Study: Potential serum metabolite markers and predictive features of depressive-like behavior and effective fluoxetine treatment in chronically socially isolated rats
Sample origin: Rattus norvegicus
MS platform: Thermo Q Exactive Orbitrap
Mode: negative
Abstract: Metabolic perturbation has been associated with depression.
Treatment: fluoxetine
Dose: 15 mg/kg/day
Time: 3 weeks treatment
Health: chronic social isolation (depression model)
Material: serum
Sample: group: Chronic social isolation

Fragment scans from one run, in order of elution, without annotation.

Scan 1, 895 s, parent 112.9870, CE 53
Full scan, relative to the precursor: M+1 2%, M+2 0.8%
ions = [
    (60.0069, 1306),
    (63.9598, 1215),
    (68.9958, 10000),
    (79.9576, 3254)
]

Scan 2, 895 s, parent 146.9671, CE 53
ions = [
    (53.9242, 461),
    (61.9883, 10000),
    (87.9260, 566),
    (89.0250, 1287)
]

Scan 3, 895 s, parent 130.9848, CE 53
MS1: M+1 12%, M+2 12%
ions = [
    (56.2343, 1804),
    (60.1782, 1842),
    (60.7486, 1929),
    (65.7360, 2257),
    (74.9941, 10000),
    (91.9735, 2729),
    (102.9900, 9844)
]

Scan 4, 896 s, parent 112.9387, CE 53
ions = [
    (68.9959, 10000),
    (79.9578, 5596),
    (97.0290, 1322),
    (112.9387, 7681)
]

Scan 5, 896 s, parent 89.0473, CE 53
ions = [
    (71.0140, 10000),
    (87.0093, 7832)
]

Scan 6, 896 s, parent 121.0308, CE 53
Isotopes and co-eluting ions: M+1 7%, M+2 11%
ions = [
    (55.0399, 1746),
    (69.0371, 1692),
    (70.9712, 2402),
    (98.9156, 1805),
    (99.9099, 1866),
    (114.0485, 2051),
    (121.0307, 10000)
]

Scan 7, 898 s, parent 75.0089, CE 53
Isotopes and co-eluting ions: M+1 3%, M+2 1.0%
ions = [
    (56.4407, 873),
    (75.0090, 10000)
]

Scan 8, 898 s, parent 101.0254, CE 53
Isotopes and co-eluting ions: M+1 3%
ions = [
    (58.3006, 4629),
    (59.0136, 7593),
    (60.3079, 4473),
    (71.0138, 5352),
    (101.0259, 10000)
]

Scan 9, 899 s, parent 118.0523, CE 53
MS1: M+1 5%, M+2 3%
ions = [
    (54.6883, 3174),
    (69.1731, 4194),
    (70.8971, 3318),
    (71.0722, 4648),
    (74.0247, 10000)
]

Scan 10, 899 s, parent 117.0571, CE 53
ions = [
    (71.0503, 5356),
    (73.0297, 10000),
    (99.9271, 8486),
    (117.0574, 6372)
]

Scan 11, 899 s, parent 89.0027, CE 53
ions = [
    (71.0139, 10000),
    (72.9930, 2389),
    (87.0093, 8517)
]

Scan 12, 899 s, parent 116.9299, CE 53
ions = [
    (71.0501, 4031),
    (99.9269, 10000),
    (102.9330, 3110),
    (116.9297, 8022)
]

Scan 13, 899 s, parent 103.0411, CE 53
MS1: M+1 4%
ions = [
    (53.1580, 9585),
    (54.3530, 10000)
]

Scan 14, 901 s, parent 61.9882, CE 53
ions = [
    (61.9883, 10000)
]

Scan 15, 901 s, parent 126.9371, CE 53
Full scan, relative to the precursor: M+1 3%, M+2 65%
ions = [
    (60.8345, 3376),
    (75.5772, 3306),
    (82.9466, 10000),
    (97.3126, 3213)
]

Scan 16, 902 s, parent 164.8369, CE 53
ions = [
    (62.5121, 5317),
    (74.8054, 4565),
    (87.0874, 4941),
    (91.9732, 7275),
    (92.3267, 4717),
    (101.6723, 5098),
    (105.8388, 5044),
    (152.7679, 5200),
    (164.8371, 10000)
]

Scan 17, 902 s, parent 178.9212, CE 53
ions = [
    (50.0271, 8994),
    (58.5648, 8789),
    (58.7354, 8276),
    (61.7801, 9048),
    (62.3317, 9092),
    (63.4434, 8101),
    (74.3076, 8940),
    (87.6963, 9355),
    (96.9385, 10000)
]

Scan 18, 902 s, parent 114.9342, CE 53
ions = [
    (56.4706, 4810),
    (65.2086, 5132),
    (98.9725, 5459),
    (114.9344, 10000)
]

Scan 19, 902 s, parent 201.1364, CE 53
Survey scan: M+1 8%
ions = [
    (89.0250, 10000),
    (91.5866, 2515),
    (159.4594, 2627),
    (170.4806, 2571),
    (196.4753, 2637)
]

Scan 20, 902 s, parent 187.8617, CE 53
ions = [
    (61.9882, 8511),
    (69.8624, 10000),
    (141.8691, 8960),
    (157.2118, 8862),
    (160.0734, 8438),
    (169.3083, 9116)
]

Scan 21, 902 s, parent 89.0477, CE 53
ions = [
    (71.0139, 10000),
    (87.0094, 7300)
]

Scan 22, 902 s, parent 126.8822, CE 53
ions = [
    (57.0953, 3198),
    (57.5559, 2708),
    (58.1828, 3237),
    (82.9466, 10000)
]

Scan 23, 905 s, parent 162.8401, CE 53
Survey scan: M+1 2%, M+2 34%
ions = [
    (51.7268, 1689),
    (52.3876, 1681),
    (56.7064, 1538),
    (57.3595, 1689),
    (90.2415, 1852),
    (162.8400, 10000)
]

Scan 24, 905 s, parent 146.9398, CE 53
ions = [
    (50.1314, 461),
    (53.1345, 435),
    (53.6605, 400),
    (61.9883, 10000),
    (62.2228, 392),
    (68.7487, 508),
    (76.3877, 426),
    (102.9499, 799),
    (114.4965, 505)
]

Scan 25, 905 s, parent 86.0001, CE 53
ions = [
    (53.1118, 2036),
    (55.7322, 2278),
    (57.8254, 2371),
    (62.2790, 2069),
    (69.0109, 2576),
    (86.0002, 10000)
]

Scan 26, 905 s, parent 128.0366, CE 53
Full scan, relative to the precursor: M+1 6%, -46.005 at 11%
ions = [
    (59.3737, 2991),
    (66.1797, 2815),
    (125.0484, 3477),
    (128.0366, 10000)
]

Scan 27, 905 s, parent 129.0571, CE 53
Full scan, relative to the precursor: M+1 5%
ions = [
    (55.9739, 1719),
    (74.9939, 6201),
    (85.0662, 2979),
    (88.0746, 2108),
    (102.9898, 10000)
]

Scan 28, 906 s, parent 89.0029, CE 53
ions = [
    (71.0138, 10000),
    (72.9931, 1839),
    (87.0093, 6751)
]

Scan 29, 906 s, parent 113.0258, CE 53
ions = [
    (68.9958, 9457),
    (79.9578, 10000),
    (80.0953, 846)
]

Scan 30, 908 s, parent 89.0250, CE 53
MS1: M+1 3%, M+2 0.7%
ions = [
    (71.0138, 243),
    (87.0095, 202),
    (89.0250, 10000)
]

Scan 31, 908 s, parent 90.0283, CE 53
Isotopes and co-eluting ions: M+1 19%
ions = [
    (53.8593, 337),
    (54.0788, 343),
    (61.5857, 301),
    (85.1395, 369),
    (87.7168, 405),
    (88.4151, 348),
    (90.0285, 10000)
]

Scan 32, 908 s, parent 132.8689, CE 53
ions = [
    (50.9724, 1268),
    (66.5180, 1427),
    (90.8790, 1556),
    (105.8039, 1545),
    (116.8136, 1383),
    (132.8696, 10000)
]

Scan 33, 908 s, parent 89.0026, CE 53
ions = [
    (71.0140, 10000),
    (87.0093, 8011)
]

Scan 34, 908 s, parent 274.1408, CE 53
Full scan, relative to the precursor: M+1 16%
ions = [
    (50.0133, 7959),
    (63.9922, 8013),
    (91.9759, 8936),
    (98.9296, 10000),
    (131.1456, 9722),
    (190.2440, 9849),
    (248.1871, 9155)
]

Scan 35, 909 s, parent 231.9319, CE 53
ions = [
    (69.3671, 8608),
    (84.6695, 9106),
    (89.4988, 9146),
    (109.7073, 10000),
    (174.3775, 9272)
]

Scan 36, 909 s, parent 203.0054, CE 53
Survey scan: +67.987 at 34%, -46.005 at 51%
ions = [
    (74.9937, 4302),
    (82.9878, 3730),
    (118.0455, 4458),
    (129.0059, 10000),
    (157.0007, 6099),
    (171.0176, 4514)
]

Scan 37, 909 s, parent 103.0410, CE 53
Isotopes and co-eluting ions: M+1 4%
ions = [
    (51.1611, 10000),
    (57.2086, 9370),
    (68.2752, 9126),
    (73.4342, 8647),
    (79.5712, 8462)
]

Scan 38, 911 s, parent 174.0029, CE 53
ions = [
    (61.9882, 10000),
    (91.9735, 450),
    (121.9332, 386),
    (160.1642, 392)
]

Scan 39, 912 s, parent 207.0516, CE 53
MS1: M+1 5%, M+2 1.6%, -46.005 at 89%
ions = [
    (52.9297, 5864),
    (87.0757, 8091),
    (89.9870, 10000),
    (124.0227, 7764)
]

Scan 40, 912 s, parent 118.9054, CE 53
ions = [
    (52.0664, 8638),
    (53.4080, 8818),
    (78.0680, 8188),
    (90.9153, 10000),
    (97.8245, 9482),
    (112.7410, 9209)
]

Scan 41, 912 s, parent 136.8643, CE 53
ions = [
    (55.3580, 1548),
    (56.1576, 1659),
    (58.1681, 2219),
    (68.6335, 1830),
    (84.3040, 1814),
    (93.0354, 10000),
    (134.8791, 2319),
    (136.8642, 4861)
]

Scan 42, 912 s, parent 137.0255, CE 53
ions = [
    (72.9286, 1681),
    (93.0355, 10000),
    (97.8998, 1725),
    (137.0262, 2069)
]

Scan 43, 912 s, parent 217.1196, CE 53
ions = [
    (83.8723, 5762),
    (112.9028, 5894),
    (143.1491, 5264),
    (145.0998, 8887),
    (150.0873, 6211),
    (217.1186, 10000)
]

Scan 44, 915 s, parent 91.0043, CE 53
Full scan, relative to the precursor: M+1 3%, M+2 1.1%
ions = [
    (59.6692, 10000)
]

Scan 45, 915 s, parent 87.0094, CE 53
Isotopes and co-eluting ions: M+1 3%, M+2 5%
ions = [
    (50.9578, 1390),
    (51.0873, 1483),
    (80.7310, 1592),
    (87.0092, 10000)
]

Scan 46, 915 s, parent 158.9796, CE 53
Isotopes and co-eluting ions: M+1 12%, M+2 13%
ions = [
    (89.8701, 357),
    (97.9967, 404),
    (102.9899, 10000),
    (130.9849, 7759)
]

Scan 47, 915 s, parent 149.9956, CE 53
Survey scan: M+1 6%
ions = [
    (56.8072, 5137),
    (58.6056, 5073),
    (93.4895, 5815),
    (106.0059, 10000)
]

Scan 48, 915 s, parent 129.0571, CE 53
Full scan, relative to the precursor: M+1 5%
ions = [
    (51.2505, 9150),
    (52.5455, 7778),
    (56.9977, 10000),
    (64.6720, 7949),
    (66.3886, 8604),
    (68.4841, 8843),
    (70.2025, 8135),
    (84.8762, 9810),
    (101.5727, 9136),
    (107.0462, 9375)
]

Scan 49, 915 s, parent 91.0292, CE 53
ions = [
    (52.0038, 1630),
    (76.4205, 2382),
    (84.5860, 2365),
    (91.0293, 10000)
]

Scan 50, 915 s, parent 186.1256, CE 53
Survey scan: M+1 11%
ions = [
    (55.9363, 862),
    (59.8889, 908),
    (75.0490, 961),
    (186.1254, 10000)
]

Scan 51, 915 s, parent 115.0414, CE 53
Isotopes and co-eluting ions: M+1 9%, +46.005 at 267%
ions = [
    (50.3134, 9385),
    (55.2218, 8652),
    (71.1337, 8184),
    (76.7172, 8242),
    (95.0815, 10000),
    (105.8925, 9375)
]

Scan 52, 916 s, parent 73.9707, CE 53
ions = [
    (53.9811, 9062),
    (70.4197, 10000)
]

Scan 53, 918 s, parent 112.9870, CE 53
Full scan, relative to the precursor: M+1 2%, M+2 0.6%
ions = [
    (50.7240, 900),
    (62.2741, 927),
    (65.5647, 1095),
    (68.9957, 10000),
    (69.1921, 1019),
    (79.9581, 1423)
]

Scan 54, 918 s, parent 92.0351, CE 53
ions = [
    (51.7014, 634),
    (62.5560, 883),
    (92.0352, 10000)
]

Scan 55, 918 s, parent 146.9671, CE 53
ions = [
    (55.9935, 336),
    (61.9882, 10000),
    (88.1088, 382),
    (89.0251, 741),
    (102.9496, 621)
]

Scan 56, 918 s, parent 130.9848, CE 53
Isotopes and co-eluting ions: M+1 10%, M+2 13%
ions = [
    (74.9940, 8672),
    (75.0133, 2690),
    (85.0667, 3167),
    (102.9898, 10000),
    (110.8450, 3403)
]

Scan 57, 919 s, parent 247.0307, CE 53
ions = [
    (64.9525, 7930),
    (70.8899, 3301),
    (77.0111, 10000),
    (94.0552, 3647),
    (124.0205, 5903)
]

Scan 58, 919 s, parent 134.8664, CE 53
ions = [
    (62.9280, 1639),
    (75.0090, 4189),
    (78.9949, 2343),
    (89.0255, 3564),
    (134.8666, 10000)
]

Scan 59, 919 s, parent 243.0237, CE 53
ions = [
    (59.4756, 7749),
    (64.9527, 10000),
    (71.1635, 7349),
    (77.2664, 6499),
    (79.1520, 6943),
    (79.9434, 6636),
    (84.9818, 6714),
    (94.7539, 7856),
    (95.4268, 7202),
    (153.4999, 7769)
]

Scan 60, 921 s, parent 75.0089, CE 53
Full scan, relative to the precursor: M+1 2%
ions = [
    (50.5664, 848),
    (54.9041, 773),
    (62.9469, 728),
    (75.0089, 10000)
]

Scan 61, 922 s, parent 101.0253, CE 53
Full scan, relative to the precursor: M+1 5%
ions = [
    (52.0822, 4539),
    (59.0133, 6812),
    (73.0298, 10000),
    (101.0260, 6387)
]

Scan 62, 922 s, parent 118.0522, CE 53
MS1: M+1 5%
ions = [
    (62.9052, 6104),
    (74.0248, 10000),
    (88.0057, 6104),
    (102.9969, 7129)
]

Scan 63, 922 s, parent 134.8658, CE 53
ions = [
    (51.7423, 971),
    (55.3848, 1171),
    (70.2567, 1302),
    (75.0090, 2781),
    (80.3226, 1150),
    (87.6760, 1185),
    (89.0249, 2549),
    (134.8666, 10000)
]

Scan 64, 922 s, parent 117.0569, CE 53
ions = [
    (61.0476, 3157),
    (91.0363, 3762),
    (99.9270, 10000)
]

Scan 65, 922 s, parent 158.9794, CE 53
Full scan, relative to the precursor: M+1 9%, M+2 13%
ions = [
    (67.0437, 4297),
    (90.9338, 4961),
    (103.9908, 10000),
    (120.9019, 5435),
    (131.9859, 9443)
]

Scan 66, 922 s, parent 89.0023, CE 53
ions = [
    (71.0140, 10000),
    (87.0096, 6366)
]

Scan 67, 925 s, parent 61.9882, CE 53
ions = [
    (61.9883, 10000)
]

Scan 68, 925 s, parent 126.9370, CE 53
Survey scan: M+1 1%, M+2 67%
ions = [
    (60.8661, 3894),
    (71.4088, 4363),
    (79.8723, 4260),
    (82.9465, 10000),
    (100.3950, 4534),
    (103.6462, 4192),
    (105.5856, 4639),
    (106.3838, 5625)
]

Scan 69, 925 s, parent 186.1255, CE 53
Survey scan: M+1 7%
ions = [
    (56.0230, 1591),
    (64.9939, 1306),
    (100.1186, 1469),
    (131.0838, 10000)
]

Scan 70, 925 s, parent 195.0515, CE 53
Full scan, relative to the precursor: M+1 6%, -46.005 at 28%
ions = [
    (50.0809, 4954),
    (59.0136, 7500),
    (69.9696, 5396),
    (75.0089, 8237),
    (144.1073, 5938),
    (195.0521, 10000)
]

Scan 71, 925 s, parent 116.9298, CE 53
ions = [
    (70.0264, 4189),
    (71.0455, 4097),
    (73.0299, 9229),
    (99.9267, 9976),
    (116.9301, 10000)
]

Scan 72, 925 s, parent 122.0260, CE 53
ions = [
    (59.3545, 5161),
    (72.7043, 5630),
    (76.5878, 6670),
    (83.1563, 6157),
    (87.9268, 6157),
    (94.0309, 10000),
    (122.0267, 8174)
]

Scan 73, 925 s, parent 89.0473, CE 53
ions = [
    (71.0139, 10000),
    (87.0095, 6564)
]

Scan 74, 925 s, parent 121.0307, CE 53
ions = [
    (50.1095, 1548),
    (52.3814, 1630),
    (54.3095, 1742),
    (54.9323, 1656),
    (73.9176, 2040),
    (94.5295, 1923),
    (116.6410, 2180),
    (121.0312, 10000)
]

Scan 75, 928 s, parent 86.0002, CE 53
ions = [
    (53.4307, 2512),
    (55.4554, 2603),
    (56.0742, 2347),
    (79.9667, 2717),
    (86.0002, 10000)
]

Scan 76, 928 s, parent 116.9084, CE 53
ions = [
    (63.0552, 3047),
    (73.0296, 4636),
    (74.9314, 3464),
    (99.9268, 10000)
]

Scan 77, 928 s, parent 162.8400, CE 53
ions = [
    (57.6120, 2942),
    (62.9415, 3477),
    (70.9697, 3281),
    (80.5831, 3425),
    (122.2210, 3752),
    (162.8401, 10000)
]

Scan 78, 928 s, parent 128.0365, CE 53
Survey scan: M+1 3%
ions = [
    (54.7743, 3352),
    (60.5060, 3855),
    (66.7709, 4036),
    (83.5685, 4194),
    (91.5209, 4102),
    (99.8287, 4451),
    (103.6169, 4150),
    (105.1741, 4817),
    (108.3614, 4204),
    (128.0367, 10000)
]

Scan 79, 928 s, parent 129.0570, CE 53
ions = [
    (71.2849, 2314),
    (71.4083, 2318),
    (74.5961, 2156),
    (74.9941, 5645),
    (83.7247, 2030),
    (85.0659, 5854),
    (102.9898, 10000)
]

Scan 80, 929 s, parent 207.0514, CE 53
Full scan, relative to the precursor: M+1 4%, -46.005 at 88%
ions = [
    (124.1383, 8550),
    (131.9245, 8613),
    (138.9908, 8906),
    (144.8217, 9277),
    (153.0849, 10000)
]

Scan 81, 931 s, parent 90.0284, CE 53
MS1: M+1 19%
ions = [
    (53.8099, 309),
    (55.3583, 326),
    (60.7811, 346),
    (67.8053, 323),
    (69.1664, 335),
    (78.2245, 344),
    (83.9038, 381),
    (90.0284, 10000)
]

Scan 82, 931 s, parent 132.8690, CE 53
ions = [
    (79.0327, 1079),
    (132.8693, 10000)
]

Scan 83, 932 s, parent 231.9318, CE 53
ions = [
    (53.9113, 7002),
    (55.8094, 6509),
    (78.2209, 6831),
    (81.7350, 6748),
    (88.8863, 8418),
    (98.2508, 8237),
    (99.9269, 10000),
    (107.7025, 6968),
    (203.4780, 9795)
]

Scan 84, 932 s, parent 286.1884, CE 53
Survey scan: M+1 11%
ions = [
    (54.0943, 3511),
    (71.3031, 3521),
    (87.7126, 4912),
    (90.5494, 3848),
    (91.5807, 4165),
    (93.2393, 4028),
    (183.1774, 4009),
    (200.1771, 5459),
    (220.6243, 3926),
    (286.1888, 10000)
]

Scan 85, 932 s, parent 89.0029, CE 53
ions = [
    (71.0139, 10000),
    (87.0094, 6166)
]

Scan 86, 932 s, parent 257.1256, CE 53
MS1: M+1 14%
ions = [
    (62.9813, 7510),
    (63.9705, 7266),
    (72.2099, 7866),
    (87.3467, 7588),
    (94.2140, 9204),
    (122.9220, 8584),
    (136.2428, 7769),
    (163.6758, 8037),
    (213.2978, 10000)
]

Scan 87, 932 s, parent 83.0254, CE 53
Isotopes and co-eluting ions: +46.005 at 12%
ions = [
    (53.1401, 5908),
    (62.0077, 6919),
    (62.4876, 5459),
    (75.7039, 6406),
    (83.0256, 10000)
]

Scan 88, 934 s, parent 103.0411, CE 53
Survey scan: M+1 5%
ions = [
    (57.0344, 3684),
    (59.0137, 10000),
    (73.0297, 5679),
    (100.0507, 2188),
    (103.0412, 7124)
]

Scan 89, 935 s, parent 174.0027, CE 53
ions = [
    (58.0220, 439),
    (61.9883, 10000),
    (81.0291, 430),
    (97.0854, 449)
]

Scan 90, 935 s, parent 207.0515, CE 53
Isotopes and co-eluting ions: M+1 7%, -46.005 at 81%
ions = [
    (53.0917, 7119),
    (82.7679, 7754),
    (84.8245, 7139),
    (87.7611, 7026),
    (93.0749, 7935),
    (113.0242, 8599),
    (135.6595, 7993),
    (174.5637, 10000)
]

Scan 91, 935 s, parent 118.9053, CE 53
ions = [
    (70.6457, 9399),
    (78.9524, 10000),
    (90.2864, 8882)
]

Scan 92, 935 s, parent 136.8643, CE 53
ions = [
    (93.0356, 10000),
    (98.0210, 2061),
    (136.8641, 8682)
]

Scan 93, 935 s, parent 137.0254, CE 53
ions = [
    (58.9472, 1533),
    (91.9741, 1915),
    (93.0356, 10000),
    (108.9555, 2042)
]

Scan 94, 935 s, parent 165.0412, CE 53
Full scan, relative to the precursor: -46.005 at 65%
ions = [
    (96.0206, 10000),
    (115.5321, 8032)
]

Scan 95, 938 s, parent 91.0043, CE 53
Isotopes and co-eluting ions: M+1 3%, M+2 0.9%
ions = [
    (57.5808, 10000),
    (57.5997, 6982),
    (59.4014, 7683),
    (62.1558, 7254),
    (66.3977, 8250),
    (87.0652, 8709),
    (88.7294, 9747)
]

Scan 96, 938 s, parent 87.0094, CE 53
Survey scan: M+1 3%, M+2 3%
ions = [
    (51.0750, 1247),
    (51.0775, 1526),
    (63.0293, 1388),
    (87.0095, 10000)
]

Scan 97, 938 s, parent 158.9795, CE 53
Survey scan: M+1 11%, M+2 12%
ions = [
    (59.6258, 536),
    (74.6388, 479),
    (102.9899, 10000),
    (106.8522, 526),
    (130.9850, 7295),
    (134.2664, 548)
]

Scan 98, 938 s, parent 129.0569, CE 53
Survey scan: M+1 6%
ions = [
    (51.3363, 7769),
    (52.6154, 7729),
    (84.9437, 10000),
    (123.6065, 8530)
]

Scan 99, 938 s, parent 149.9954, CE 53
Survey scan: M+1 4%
ions = [
    (50.7871, 5840),
    (53.1955, 6709),
    (59.7643, 5625),
    (71.6172, 8530),
    (77.5008, 6260),
    (78.9828, 6411),
    (106.7702, 7188),
    (122.3632, 6655),
    (149.9957, 10000)
]

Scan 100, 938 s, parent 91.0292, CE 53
ions = [
    (56.5124, 1956),
    (65.4743, 1917),
    (67.5975, 1752),
    (91.0293, 10000)
]

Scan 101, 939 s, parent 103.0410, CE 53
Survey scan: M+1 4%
ions = [
    (53.7545, 8568),
    (58.1207, 9313),
    (58.4820, 8820),
    (64.7022, 9061),
    (72.2081, 10000)
]

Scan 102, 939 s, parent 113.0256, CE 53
ions = [
    (51.7864, 1045),
    (65.4410, 976),
    (68.9958, 10000),
    (85.0301, 1362),
    (90.7257, 1262)
]

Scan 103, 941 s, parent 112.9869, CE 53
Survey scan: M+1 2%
ions = [
    (50.7801, 1027),
    (51.8905, 893),
    (60.7651, 1198),
    (68.9959, 10000)
]

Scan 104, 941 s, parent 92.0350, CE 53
ions = [
    (58.9108, 718),
    (63.5001, 645),
    (63.6398, 613),
    (74.2879, 688),
    (81.4625, 737),
    (89.9016, 689),
    (92.0352, 10000)
]

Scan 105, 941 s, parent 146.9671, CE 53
ions = [
    (61.9882, 10000),
    (73.8914, 540),
    (89.0250, 836),
    (91.9757, 538),
    (102.9502, 823),
    (108.9874, 493)
]

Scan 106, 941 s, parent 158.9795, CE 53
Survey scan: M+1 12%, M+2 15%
ions = [
    (59.0139, 3989),
    (73.0296, 10000),
    (85.9184, 3909),
    (104.9876, 6099),
    (132.1033, 4709),
    (132.9824, 6069)
]

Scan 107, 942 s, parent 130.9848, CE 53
ions = [
    (66.0932, 4529),
    (85.0664, 5537),
    (91.1225, 5088),
    (102.9899, 10000),
    (125.0847, 4924)
]

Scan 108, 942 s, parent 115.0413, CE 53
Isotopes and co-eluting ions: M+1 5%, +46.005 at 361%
ions = [
    (54.8413, 8354),
    (60.6253, 7988),
    (83.8313, 10000)
]

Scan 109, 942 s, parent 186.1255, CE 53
ions = [
    (165.0465, 5215),
    (168.1147, 8687),
    (169.7997, 5088),
    (186.1259, 10000)
]

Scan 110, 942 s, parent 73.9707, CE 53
ions = [
    (68.3777, 10000)
]

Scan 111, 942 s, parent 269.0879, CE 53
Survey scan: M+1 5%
ions = [
    (51.5032, 5239),
    (54.6178, 5688),
    (62.7923, 4641),
    (72.8590, 4666),
    (84.5726, 5586),
    (91.9739, 10000),
    (95.2448, 5259),
    (159.5641, 5513),
    (234.2542, 5820)
]

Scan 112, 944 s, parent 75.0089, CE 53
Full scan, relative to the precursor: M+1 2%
ions = [
    (51.4613, 974),
    (56.4299, 786),
    (73.0853, 1083),
    (75.0090, 10000)
]

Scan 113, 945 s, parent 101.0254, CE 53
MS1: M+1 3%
ions = [
    (54.5806, 4653),
    (56.0281, 7207),
    (59.0136, 6831),
    (66.4483, 5566),
    (73.0298, 10000),
    (76.3552, 5674),
    (77.8550, 5942)
]

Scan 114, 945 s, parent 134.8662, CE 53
ions = [
    (53.0776, 675),
    (75.0091, 1071),
    (84.0031, 898),
    (89.0248, 1791),
    (134.8668, 10000)
]

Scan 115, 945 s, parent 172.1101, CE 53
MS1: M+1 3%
ions = [
    (68.1066, 1830),
    (82.6026, 2008),
    (95.0562, 2136),
    (114.9874, 2003),
    (118.7716, 1765),
    (128.2814, 2098),
    (172.1107, 10000)
]

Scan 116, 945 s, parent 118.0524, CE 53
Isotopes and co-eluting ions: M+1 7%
ions = [
    (72.0094, 5508),
    (74.0251, 10000),
    (100.9267, 6504),
    (118.0523, 6963)
]

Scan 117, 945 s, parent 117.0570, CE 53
ions = [
    (59.0139, 3782),
    (73.0296, 6763),
    (85.8792, 4353),
    (99.9268, 10000),
    (117.0569, 5493)
]

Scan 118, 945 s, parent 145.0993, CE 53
ions = [
    (53.0007, 3894),
    (96.9080, 5420),
    (123.9626, 5112),
    (145.0991, 10000)
]
